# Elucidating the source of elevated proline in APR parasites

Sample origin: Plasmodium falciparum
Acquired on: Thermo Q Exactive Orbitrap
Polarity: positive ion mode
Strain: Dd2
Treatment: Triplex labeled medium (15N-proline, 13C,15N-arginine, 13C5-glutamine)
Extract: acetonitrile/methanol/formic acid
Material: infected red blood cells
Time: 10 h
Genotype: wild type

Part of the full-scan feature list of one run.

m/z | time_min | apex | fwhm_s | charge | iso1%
74.352 | 3.02 | 1.3e6 | 3 | - | -
124.087 | 3.05 | 7.6e6 | 3 | - | -
74.352 | 3.05 | 1.2e6 | 2 | - | -
648.167 | 3.05 | 9.3e5 | 21 | - | -
611.251 | 3.05 | 1.6e6 | 18 | - | -
654.130 | 3.05 | 8.7e5 | 15 | 1 | 48
684.144 | 3.06 | 2.1e6 | 17 | - | -
700.139 | 3.09 | 2.2e6 | 15 | 1 | 44
685.146 | 3.09 | 8.3e5 | 15 | - | -
124.087 | 3.10 | 7.9e6 | 2 | - | -
100.076 | 3.11 | 1.0e7 | 5 | - | -
668.148 | 3.12 | 5.2e6 | 28 | - | -
669.152 | 3.15 | 1.3e6 | 20 | - | -
74.352 | 3.15 | 9.8e5 | 1 | - | -
685.175 | 3.18 | 1.5e6 | 14 | - | -
124.087 | 3.20 | 8.5e6 | 9 | - | -
632.171 | 3.21 | 8.7e6 | 28 | 1 | 37
667.141 | 3.21 | 8.0e6 | 19 | - | -
631.164 | 3.21 | 3.6e6 | 17 | - | -
666.133 | 3.21 | 3.0e6 | 17 | - | -
670.145 | 3.21 | 1.6e6 | 23 | - | -
669.137 | 3.23 | 2.1e6 | 16 | - | -
100.076 | 3.27 | 1.1e7 | 7 | - | -
124.087 | 3.27 | 4.5e6 | 3 | - | -
100.076 | 3.29 | 1.0e7 | 2 | - | -
118.065 | 3.36 | 7.1e5 | 1 | - | -
100.076 | 3.39 | 9.6e6 | 1 | 1 | 0
124.087 | 3.43 | 2.8e6 | 4 | - | -
100.076 | 3.49 | 9.8e6 | 1 | - | -
118.065 | 3.54 | 8.5e5 | 2 | - | -
100.076 | 3.60 | 1.0e7 | 1 | 1 | 0
144.982 | 3.63 | 1.0e6 | 1 | - | -
172.957 | 3.63 | 8.5e5 | 1 | - | -
123.055 | 3.66 | 8.6e5 | 12 | - | -
124.087 | 3.68 | 8.0e6 | 61 | - | -
100.076 | 3.73 | 9.8e6 | 2 | - | -
678.178 | 3.76 | 9.4e5 | 12 | - | -
100.076 | 3.76 | 9.8e6 | 2 | - | -
100.076 | 3.79 | 1.0e7 | 2 | 1 | 0
118.066 | 3.81 | 9.1e5 | 1 | - | -
